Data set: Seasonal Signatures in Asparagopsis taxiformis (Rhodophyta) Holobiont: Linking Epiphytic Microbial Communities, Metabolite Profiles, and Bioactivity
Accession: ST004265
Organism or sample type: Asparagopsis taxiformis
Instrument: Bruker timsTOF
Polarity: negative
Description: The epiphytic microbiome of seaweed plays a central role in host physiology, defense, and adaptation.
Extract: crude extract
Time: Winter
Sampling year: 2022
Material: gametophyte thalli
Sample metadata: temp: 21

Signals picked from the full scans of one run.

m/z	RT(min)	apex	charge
471.757	7.82	1.4e3	-
299.260	7.83	3.5e3	-
240.793	7.83	2.0e3	-
144.965	7.83	1.5e3	-
811.434	7.85	2.9e3	-
751.414	7.85	2.3e3	-
580.363	7.87	3.1e3	-
692.938	7.87	2.3e3	-
694.935	7.87	2.3e3	-
481.309	7.87	2.1e3	-
333.244	7.87	1.8e3	-
644.991	7.87	1.5e3	-
759.399	7.89	2.0e3	-
690.938	7.89	1.8e3	-
309.244	7.90	3.2e3	-
394.333	7.90	2.4e3	-
887.483	7.92	3.0e3	1
214.835	7.96	1.6e3	-
463.298	7.98	3.3e3	-
409.296	7.98	1.7e3	-
527.299	8.01	4.2e3	-
459.316	8.01	3.0e3	-
534.409	8.01	2.0e3	-
383.175	8.03	1.4e3	-
793.361	8.06	2.4e3	-
787.291	8.06	2.0e3	-
637.337	8.15	4.7e3	-
863.465	8.15	1.9e3	-
903.513	8.15	1.8e3	-
397.308	8.15	1.5e3	-
877.481	8.19	2.1e3	-
597.017	8.20	4.5e3	-
599.015	8.20	3.5e3	-
595.019	8.20	2.3e3	-
456.276	8.22	3.4e3	-
443.142	8.26	2.1e3	-
449.330	8.30	4.5e3	-
905.513	8.30	3.1e3	-
311.260	8.30	2.4e3	-
559.421	8.32	1.5e3	-
456.230	8.35	3.8e3	-
583.513	8.35	3.2e3	-
463.090	8.35	2.1e3	-
485.072	8.37	1.6e3	-
429.248	8.37	1.4e3	-
433.332	8.39	2.6e3	-
144.965	8.39	1.6e3	-
436.821	8.43	4.8e3	-
440.817	8.43	3.4e3	-
475.346	8.43	2.8e3	-
674.967	8.43	2.0e3	-
676.965	8.45	1.8e3	-
872.491	8.49	2.0e3	-
571.513	8.51	3.7e3	-
665.394	8.51	3.2e3	-
532.341	8.51	2.6e3	-
343.268	8.54	1.8e3	-
664.936	8.54	1.5e3	-
499.070	8.54	1.3e3	-
660.942	8.56	4.2e3	-
662.939	8.56	3.9e3	-
589.360	8.56	3.5e3	-
635.366	8.56	2.5e3	-
752.877	8.56	2.3e3	-
687.959	8.56	2.0e3	-
706.888	8.56	1.8e3	-
754.875	8.56	1.6e3	-
677.368	8.58	3.0e3	-
236.106	8.58	1.4e3	-
365.219	8.58	1.3e3	-
297.244	8.60	1.5e3	-
429.247	8.60	1.3e3	-
290.776	8.62	2.9e3	-
813.573	8.64	2.6e3	-
585.861	8.64	1.4e3	-
329.249	8.66	4.8e3	-
786.838	8.66	2.8e3	-
764.921	8.66	2.0e3	-
807.492	8.71	2.1e3	-
337.275	8.73	3.6e3	-
814.576	8.73	1.6e3	-
513.803	8.73	1.4e3	-
853.477	8.75	4.1e3	-
781.467	8.75	2.6e3	-
117.929	8.75	1.8e3	-
398.327	8.77	3.5e3	-
272.232	8.77	1.6e3	-
465.106	8.79	1.8e3	-
414.323	8.82	1.5e3	-
350.307	8.84	3.8e3	-
428.338	8.84	3.4e3	-
341.270	8.84	3.2e3	-
887.437	8.84	1.4e3	-
487.192	8.84	1.4e3	-
641.391	8.89	3.6e3	-
687.397	8.89	3.3e3	-
857.500	8.89	2.4e3	-
935.417	8.94	4.8e3	1
599.877	8.94	1.5e3	-
242.177	8.96	4.8e3	-
686.505	8.96	3.1e3	-
637.337	8.96	2.2e3	-
411.170	8.96	2.2e3	-
367.163	8.96	1.6e3	-
373.203	8.96	1.6e3	-
295.226	8.99	4.8e3	-
255.754	8.99	4.4e3	-
621.405	8.99	4.3e3	1
255.997	8.99	4.0e3	-
256.098	8.99	3.9e3	-
886.500	8.99	3.8e3	-
293.249	8.99	3.1e3	-
896.544	8.99	2.5e3	-
899.520	8.99	2.0e3	-
659.281	9.02	1.9e3	-
527.819	9.02	1.7e3	-
676.271	9.05	4.7e3	1
467.232	9.05	3.4e3	-
863.392	9.05	1.5e3	-
672.294	9.07	3.7e3	1
602.447	9.07	3.3e3	-
283.264	9.07	2.1e3	-
947.325	9.07	1.3e3	-
425.186	9.07	1.1e3	-
214.145	9.13	2.6e3	-
157.124	9.13	2.5e3	-
126.921	9.13	1.4e3	-
331.265	9.16	4.3e3	-
689.368	9.16	4.0e3	-
621.014	9.16	3.0e3	-
469.287	9.16	2.8e3	-
658.988	9.16	2.0e3	-
489.190	9.16	1.6e3	-
423.028	9.16	1.3e3	-
349.237	9.19	3.7e3	-
587.454	9.19	3.3e3	-
689.522	9.19	2.9e3	-
679.276	9.19	1.4e3	-
681.323	9.19	1.3e3	-
783.480	9.22	1.9e3	-
616.462	9.25	3.6e3	-
666.303	9.25	2.6e3	-
496.282	9.25	1.7e3	-
680.319	9.28	4.3e3	-
516.289	9.28	3.7e3	-
795.483	9.28	2.7e3	-
476.276	9.28	2.2e3	-
541.835	9.28	1.9e3	-
589.338	9.28	1.6e3	-
572.436	9.31	4.7e3	-
640.303	9.31	2.9e3	-
668.318	9.31	1.5e3	-
170.845	9.31	1.2e3	-
290.776	9.34	4.0e3	-
529.462	9.34	1.2e3	-
441.263	9.37	1.9e3	-
588.342	9.37	1.5e3	-
997.420	9.40	2.9e3	-
136.892	9.40	2.2e3	-
383.175	9.40	1.5e3	-
221.155	9.40	1.5e3	-
607.458	9.43	2.4e3	-
455.271	9.46	3.0e3	-
704.468	9.46	3.0e3	-
598.451	9.50	3.8e3	-
228.833	9.50	1.5e3	-
603.431	9.56	3.7e3	-
282.281	9.56	2.1e3	-
555.850	9.56	1.7e3	-
363.185	9.56	1.1e3	-
470.969	9.59	4.3e3	-
638.272	9.59	1.6e3	-
865.467	9.62	1.4e3	-
720.294	9.65	4.2e3	-
270.208	9.65	4.2e3	-
927.344	9.68	3.2e3	-
510.263	9.68	2.5e3	-
717.470	9.68	1.4e3	-
511.261	9.71	1.8e3	-
367.163	9.71	1.4e3	-
611.544	9.71	1.3e3	-
625.560	9.74	3.1e3	-
228.833	9.74	1.3e3	-
369.301	9.77	2.8e3	-
223.028	9.77	2.8e3	-
614.482	9.80	3.8e3	-
253.093	9.80	1.2e3	-
379.182	9.84	3.5e3	-
628.463	9.84	2.1e3	-
929.354	9.84	2.0e3	-
221.155	9.84	1.7e3	-
126.936	9.84	1.5e3	-
509.262	9.86	4.5e3	-
282.281	9.86	1.9e3	-
626.481	9.86	1.8e3	-
813.574	9.86	1.4e3	-
479.374	9.90	2.6e3	-
473.283	9.90	2.6e3	-
612.272	9.90	2.5e3	-
345.016	9.90	1.5e3	-
